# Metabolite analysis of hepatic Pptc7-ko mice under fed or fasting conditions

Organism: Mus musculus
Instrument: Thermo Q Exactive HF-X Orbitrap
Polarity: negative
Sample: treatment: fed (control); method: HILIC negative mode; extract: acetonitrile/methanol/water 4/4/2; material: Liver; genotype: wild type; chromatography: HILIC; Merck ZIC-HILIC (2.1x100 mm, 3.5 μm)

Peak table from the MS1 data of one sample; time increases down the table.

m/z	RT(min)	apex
406.0017	11.05	6.8e5
136.8906	11.05	6.4e5
343.0909	11.05	5.1e5
233.9238	11.06	4.1e6
348.9025	11.06	3.1e6
234.9212	11.06	2.6e6
297.0648	11.06	2.5e6
295.0491	11.06	1.7e6
178.9624	11.06	1.7e6
339.0752	11.06	1.6e6
322.0444	11.06	1.1e6
272.9216	11.06	1.1e6
158.9382	11.06	1.0e6
271.9248	11.06	9.8e5
166.0171	11.06	9.3e5
267.0274	11.06	8.1e5
355.0703	11.06	7.8e5
444.0226	11.06	6.5e5
410.0941	11.06	6.4e5
293.9450	11.06	6.4e5
651.1166	11.06	6.4e5
114.9352	11.06	6.3e5
345.0045	11.06	5.7e5
258.9212	11.06	5.3e5
495.1012	11.06	5.2e5
175.9362	11.07	4.0e6
430.0771	11.07	3.6e6
253.9140	11.07	3.2e6
254.9109	11.07	3.1e6
330.8920	11.07	2.6e6
97.9584	11.07	2.6e6
280.0109	11.07	1.9e6
79.9563	11.07	1.7e6
415.0663	11.07	1.3e6
216.9088	11.07	1.2e6
152.0015	11.07	8.5e5
156.9260	11.07	7.0e5
426.8797	11.07	6.2e5
294.9423	11.07	5.2e5
88.9870	11.08	2.5e6
